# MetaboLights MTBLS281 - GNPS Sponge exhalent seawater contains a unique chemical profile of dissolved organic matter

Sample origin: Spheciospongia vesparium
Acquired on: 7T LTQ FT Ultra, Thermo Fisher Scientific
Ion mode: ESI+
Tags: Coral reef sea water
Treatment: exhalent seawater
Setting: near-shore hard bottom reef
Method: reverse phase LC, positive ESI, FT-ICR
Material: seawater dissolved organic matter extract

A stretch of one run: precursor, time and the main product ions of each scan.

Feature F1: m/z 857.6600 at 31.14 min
(404.964,0.42);
(477.167,0.67);
(681.389,0.50);
(725.295,0.41);
(734.504,0.49);
(813.299,0.46);
(815.667,1.00);
(821.479,0.44);
(827.616,0.61);
(839.405,0.54)

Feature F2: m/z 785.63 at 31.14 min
(683.129,0.78);
(700.994,0.52);
(711.207,0.31);
(716.076,0.34);
(717.922,0.28);
(727.605,0.32);
(738.638,0.30);
(743.263,0.97);
(762.308,0.53);
(767.491,1.00)

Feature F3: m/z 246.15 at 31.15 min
(185.997,0.26);
(190.019,0.70);
(202.003,0.22);
(203.186,0.23);
(204.121,0.33);
(215.039,0.35);
(218.154,0.31);
(228.099,1.00);
(229.166,0.31);
(231.209,0.50)

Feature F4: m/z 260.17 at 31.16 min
(200.128,0.25);
(201.117,0.31);
(202.226,0.20);
(214.151,0.21);
(215.021,0.22);
(216.041,0.20);
(217.981,0.26);
(232.234,0.30);
(242.102,1.00);
(243.067,0.45)

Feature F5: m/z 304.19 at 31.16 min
(232.098,0.18);
(245.070,0.21);
(246.153,0.26);
(258.021,0.27);
(259.068,0.24);
(260.157,0.43);
(276.109,0.35);
(277.058,0.20);
(286.060,1.00);
(287.205,0.44)

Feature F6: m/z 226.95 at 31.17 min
(90.864,0.09);
(158.850,1.00);
(166.068,0.05);
(167.011,0.06);
(186.029,0.05);
(197.169,0.05);
(199.086,0.07);
(208.024,0.15);
(209.015,0.15);
(210.084,0.09)

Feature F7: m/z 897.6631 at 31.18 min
(457.482,0.40);
(559.487,0.36);
(611.314,0.29);
(702.914,0.48);
(760.921,0.53);
(769.415,0.27);
(771.695,1.00);
(837.429,0.34);
(838.818,0.36);
(887.242,0.71)

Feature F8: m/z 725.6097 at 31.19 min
(382.186,0.15);
(431.065,1.00);
(445.249,0.41);
(455.319,0.15);
(589.407,0.15);
(647.494,0.15);
(657.238,0.18);
(657.769,0.15);
(693.809,0.28);
(707.210,0.22)

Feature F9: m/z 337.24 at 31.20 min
(277.170,0.21);
(279.234,0.20);
(291.244,0.19);
(292.159,0.18);
(293.267,0.24);
(293.986,0.24);
(295.230,0.15);
(309.287,0.31);
(319.159,1.00);
(320.157,0.85)

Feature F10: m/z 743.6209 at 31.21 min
(343.375,0.21);
(485.502,0.18);
(489.488,0.22);
(614.914,0.18);
(675.328,0.44);
(680.479,0.17);
(699.189,0.18);
(700.277,0.27);
(716.261,0.17);
(725.393,1.00)

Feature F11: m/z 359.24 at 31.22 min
(300.181,0.10);
(313.334,0.12);
(314.142,0.09);
(315.176,0.16);
(316.192,0.20);
(331.144,0.16);
(332.167,0.13);
(341.122,0.59);
(342.067,0.34);
(359.242,1.00)

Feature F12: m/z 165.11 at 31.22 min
(58.924,0.05);
(82.950,0.19);
(106.008,0.07);
(122.007,0.12);
(123.027,0.16);
(124.043,1.00);
(137.034,0.15);
(138.107,0.05);
(146.993,0.12);
(147.923,0.88)

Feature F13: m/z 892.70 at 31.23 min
(329.819,0.30);
(335.171,0.37);
(473.225,0.50);
(671.023,0.34);
(756.665,0.41);
(829.305,0.35);
(834.658,0.35);
(846.377,0.31);
(856.639,0.50);
(874.251,1.00)

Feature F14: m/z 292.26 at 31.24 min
(219.127,1.00);
(232.140,0.03);
(233.157,0.04);
(246.191,0.04);
(248.165,0.05);
(250.202,0.06);
(251.170,0.04);
(264.123,0.07);
(274.095,0.26);
(275.090,0.13)

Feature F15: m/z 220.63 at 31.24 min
(163.129,0.22);
(176.152,0.22);
(177.125,0.33);
(178.019,0.34);
(179.070,0.39);
(192.006,0.31);
(193.119,0.22);
(202.094,0.85);
(203.087,1.00);
(204.161,0.71)

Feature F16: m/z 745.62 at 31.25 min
(405.985,0.50);
(407.135,0.50);
(414.048,0.50);
(617.417,0.55);
(699.339,1.00);
(702.441,0.46);
(709.417,0.79);
(717.235,0.73);
(727.375,0.74);
(728.026,0.78)

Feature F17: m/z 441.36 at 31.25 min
(373.096,0.38);
(382.188,0.27);
(383.263,0.15);
(395.153,0.40);
(397.199,0.33);
(398.240,0.17);
(413.251,0.14);
(414.185,0.20);
(423.168,1.00);
(424.114,0.57)

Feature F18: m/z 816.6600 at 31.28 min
(455.079,0.38);
(505.332,0.41);
(619.033,0.53);
(655.945,0.42);
(688.398,0.51);
(748.653,0.35);
(758.453,1.00);
(769.786,0.44);
(774.530,0.72);
(800.761,0.41)

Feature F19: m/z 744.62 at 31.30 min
(360.304,0.43);
(503.180,0.61);
(574.353,0.44);
(585.069,0.60);
(587.458,0.62);
(591.672,0.50);
(642.179,0.41);
(675.864,0.79);
(701.430,1.00);
(727.094,0.89)

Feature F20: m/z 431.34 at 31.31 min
(226.953,0.08);
(294.878,0.08);
(314.868,0.14);
(362.788,0.66);
(372.919,0.13);
(385.102,0.12);
(387.035,0.10);
(404.226,0.07);
(413.300,1.00);
(414.215,0.22)

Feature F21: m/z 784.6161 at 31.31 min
(381.052,0.15);
(395.241,0.15);
(428.165,0.20);
(512.143,0.30);
(550.420,0.43);
(569.653,0.17);
(666.362,0.58);
(682.526,0.27);
(726.360,0.32);
(766.526,1.00)

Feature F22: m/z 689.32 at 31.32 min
(367.196,0.56);
(432.808,0.64);
(442.129,1.00);
(621.410,0.52);
(630.246,0.51);
(631.131,0.52);
(644.429,0.58);
(645.646,0.60);
(671.730,0.48);
(672.473,0.56)

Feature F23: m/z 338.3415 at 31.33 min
(163.122,0.06);
(226.183,0.06);
(254.231,0.06);
(282.310,0.07);
(296.143,0.07);
(303.256,0.59);
(310.163,0.08);
(320.130,0.23);
(321.247,1.00);
(324.023,0.07)

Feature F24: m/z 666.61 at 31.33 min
(226.186,0.74);
(499.208,0.46);
(521.292,0.53);
(591.627,0.52);
(602.368,1.00);
(606.641,0.69);
(623.297,0.67);
(648.296,0.91);
(648.843,0.72);
(649.552,0.45)

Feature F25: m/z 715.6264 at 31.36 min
(421.954,0.57);
(425.255,0.50);
(485.187,0.54);
(646.917,1.00);
(657.475,0.82);
(669.574,0.62);
(670.369,0.71);
(678.474,0.69);
(680.328,0.77);
(698.203,0.43)

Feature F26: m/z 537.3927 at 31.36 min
(469.090,0.27);
(475.280,0.13);
(479.389,0.28);
(492.345,0.15);
(493.365,0.47);
(501.173,0.26);
(509.254,0.30);
(518.759,0.14);
(519.317,1.00);
(520.170,0.36)

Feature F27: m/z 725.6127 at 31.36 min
(431.122,0.86);
(432.040,1.00);
(446.354,0.31);
(450.098,0.39);
(608.943,0.37);
(653.354,0.31);
(680.367,0.48);
(682.459,0.43);
(683.753,0.47);
(708.338,0.35)

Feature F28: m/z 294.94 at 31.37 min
(226.833,1.00);
(235.094,0.16);
(236.126,0.26);
(249.076,0.15);
(250.096,0.19);
(253.155,0.16);
(267.187,0.21);
(276.155,0.56);
(277.066,0.81);
(278.191,0.17)

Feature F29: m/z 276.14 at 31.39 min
(206.175,0.16);
(216.155,0.18);
(217.086,0.19);
(218.141,0.12);
(232.032,0.19);
(234.123,0.19);
(246.221,0.12);
(248.068,0.20);
(258.041,1.00);
(259.073,0.17)

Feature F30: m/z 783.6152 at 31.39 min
(666.619,0.23);
(668.441,0.27);
(701.375,0.26);
(715.018,0.33);
(726.515,0.36);
(730.397,0.36);
(737.073,0.57);
(739.083,0.41);
(765.441,1.00);
(766.169,0.32)

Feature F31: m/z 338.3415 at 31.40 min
(241.077,0.07);
(255.177,0.09);
(280.149,0.06);
(283.107,0.08);
(296.163,0.12);
(304.315,0.54);
(311.167,0.07);
(321.185,0.31);
(322.259,1.00);
(324.183,0.06)

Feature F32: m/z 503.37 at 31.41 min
(192.978,0.21);
(357.197,0.16);
(367.154,0.19);
(444.459,0.26);
(459.150,0.35);
(467.154,0.22);
(475.196,0.23);
(485.229,0.74);
(485.917,0.13);
(487.374,1.00)

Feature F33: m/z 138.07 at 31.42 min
(55.972,0.17);
(70.043,0.05);
(83.045,0.06);
(95.921,0.83);
(96.973,1.00);
(110.023,0.69);
(111.084,0.46);
(120.030,0.19);
(121.095,0.36)

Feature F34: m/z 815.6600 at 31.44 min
(509.381,0.25);
(725.211,0.23);
(725.727,0.25);
(729.470,0.33);
(747.009,0.21);
(755.452,0.67);
(757.436,1.00);
(771.295,0.22);
(773.168,0.49);
(799.382,0.30)

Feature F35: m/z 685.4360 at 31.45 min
(369.337,0.49);
(481.226,0.54);
(557.178,0.60);
(598.582,0.61);
(624.407,0.48);
(639.315,1.00);
(641.432,0.49);
(666.860,0.54);
(667.455,0.70);
(668.000,0.88)

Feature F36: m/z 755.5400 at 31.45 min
(549.449,0.14);
(569.144,0.05);
(572.568,0.15);
(595.517,0.05);
(620.324,0.08);
(642.566,0.07);
(670.459,0.07);
(695.310,0.22);
(696.268,1.00);
(737.475,0.07)

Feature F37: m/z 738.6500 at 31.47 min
(389.367,0.40);
(419.041,0.68);
(516.107,0.44);
(601.453,0.44);
(692.033,0.71);
(692.561,0.73);
(695.491,0.50);
(720.089,1.00);
(721.088,0.67);
(721.710,0.84)

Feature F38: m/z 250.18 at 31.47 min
(164.113,0.10);
(190.079,0.24);
(190.972,0.20);
(206.060,0.28);
(207.080,0.16);
(208.124,0.29);
(222.118,0.18);
(232.086,1.00);
(233.040,0.35);
(235.009,0.12)

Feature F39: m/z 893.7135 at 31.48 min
(356.066,0.23);
(457.347,0.23);
(509.334,0.23);
(574.321,0.30);
(585.411,0.20);
(651.059,0.29);
(823.665,0.25);
(824.881,1.00);
(846.512,0.30);
(849.515,0.43)

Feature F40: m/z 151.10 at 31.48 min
(82.910,0.36);
(94.941,0.28);
(107.109,0.35);
(108.897,1.00);
(109.922,1.00);
(122.919,0.23);
(123.959,0.58);
(134.018,0.94);
(136.174,0.31);
(137.110,0.28)

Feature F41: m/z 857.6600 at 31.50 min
(449.065,0.19);
(475.306,0.27);
(511.199,0.53);
(618.469,0.28);
(718.340,0.23);
(725.411,1.00);
(755.484,0.29);
(815.200,0.59);
(815.757,0.56);
(839.747,0.23)

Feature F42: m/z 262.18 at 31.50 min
(176.128,0.17);
(202.135,0.17);
(203.246,0.18);
(216.108,0.18);
(217.089,0.15);
(219.093,0.26);
(220.154,0.15);
(234.108,0.17);
(244.048,1.00);
(245.110,0.25)

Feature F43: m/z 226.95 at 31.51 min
(158.861,1.00);
(167.198,0.03);
(168.190,0.04);
(184.056,0.09);
(186.049,0.04);
(199.202,0.03);
(208.026,0.10);
(209.068,0.11)

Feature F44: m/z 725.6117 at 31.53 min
(425.210,0.17);
(431.089,1.00);
(439.371,0.21);
(445.436,0.27);
(449.019,0.38);
(498.263,0.15);
(597.228,0.16);
(636.478,0.15);
(678.806,0.24);
(706.938,0.18)

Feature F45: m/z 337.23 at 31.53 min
(277.063,0.15);
(278.225,0.20);
(291.031,0.22);
(292.273,0.15);
(293.090,0.41);
(294.294,0.18);
(296.195,0.19);
(309.160,0.17);
(319.149,1.00);
(320.131,0.37)

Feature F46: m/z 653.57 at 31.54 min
(333.083,0.26);
(369.143,0.25);
(371.393,0.28);
(383.458,0.31);
(401.335,0.21);
(586.212,0.32);
(597.311,0.28);
(607.122,1.00);
(609.346,0.56);
(635.507,0.67)

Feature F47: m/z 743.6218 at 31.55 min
(247.173,0.26);
(367.214,0.27);
(479.375,0.32);
(533.488,0.28);
(682.965,0.34);
(699.227,0.31);
(700.388,0.30);
(725.451,1.00);
(726.087,0.42);
(727.437,0.33)

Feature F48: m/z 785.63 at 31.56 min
(343.186,0.29);
(431.491,0.25);
(480.991,0.17);
(657.348,0.33);
(666.644,0.23);
(683.275,0.65);
(738.816,0.21);
(743.490,1.00);
(749.467,0.23);
(768.505,0.25)

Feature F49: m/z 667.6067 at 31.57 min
(499.297,0.41);
(530.940,0.42);
(566.533,0.49);
(599.975,0.43);
(603.514,0.53);
(623.063,0.92);
(623.803,0.61);
(636.848,0.58);
(649.255,1.00);
(650.289,0.93)

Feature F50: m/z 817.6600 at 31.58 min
(413.074,0.27);
(552.953,0.29);
(650.154,0.24);
(732.404,0.38);
(748.693,0.45);
(758.308,0.27);
(759.435,1.00);
(775.801,0.40);
(798.820,0.29);
(799.390,0.56)

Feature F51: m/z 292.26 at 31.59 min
(219.086,1.00);
(233.087,0.04);
(246.126,0.05);
(248.160,0.05);
(249.159,0.05);
(250.233,0.04);
(251.011,0.04);
(264.217,0.05);
(274.172,0.23);
(275.233,0.11)

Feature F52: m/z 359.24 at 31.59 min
(300.171,0.15);
(301.027,0.08);
(315.303,0.14);
(316.149,0.10);
(330.180,0.09);
(331.128,0.08);
(340.280,0.25);
(341.168,0.40);
(342.113,0.21);
(359.238,1.00)

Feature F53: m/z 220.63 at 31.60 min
(162.088,0.28);
(176.093,0.21);
(177.205,0.30);
(178.087,0.41);
(179.070,0.26);
(192.094,0.16);
(193.031,0.19);
(202.069,0.69);
(203.043,1.00);
(204.092,0.56)

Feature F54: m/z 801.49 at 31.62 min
(243.150,0.37);
(395.253,0.47);
(477.388,0.37);
(509.332,0.61);
(557.227,0.41);
(673.224,1.00);
(687.254,0.39);
(720.482,0.46);
(739.013,0.83);
(755.194,0.63)

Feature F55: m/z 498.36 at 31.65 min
(339.145,0.07);
(413.065,0.10);
(430.315,0.07);
(438.352,1.00);
(439.369,0.08);
(454.271,0.13);
(455.251,0.18);
(460.260,0.07);
(480.249,0.61);
(481.261,0.37)

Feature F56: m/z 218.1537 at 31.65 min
(148.135,0.17);
(160.122,0.23);
(173.978,0.22);
(175.043,0.26);
(176.001,0.45);
(177.054,0.34);
(189.994,0.40);
(200.030,1.00);
(201.017,0.49);
(203.237,0.25)

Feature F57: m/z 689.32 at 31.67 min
(342.208,0.49);
(499.569,0.60);
(529.271,0.72);
(598.009,0.61);
(617.289,0.69);
(620.404,0.48);
(627.499,0.65);
(643.355,1.00);
(653.045,0.63);
(671.609,0.76)

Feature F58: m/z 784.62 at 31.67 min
(294.067,0.21);
(451.949,0.22);
(483.062,0.35);
(666.530,0.92);
(668.614,1.00);
(708.965,0.24);
(724.538,0.29);
(738.187,0.50);
(766.264,0.59);
(766.881,0.29)

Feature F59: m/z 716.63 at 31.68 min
(402.480,0.30);
(455.411,0.33);
(570.229,0.49);
(630.677,0.42);
(648.079,0.34);
(670.054,1.00);
(671.061,0.33);
(698.375,1.00);
(699.159,0.40);
(700.053,0.34)

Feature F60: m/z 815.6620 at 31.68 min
(546.971,0.27);
(554.465,0.21);
(653.041,0.39);
(756.730,0.22);
(758.011,0.69);
(758.576,1.00);
(769.811,0.23);
(774.506,0.27);
(798.220,0.57);
(798.994,0.29)
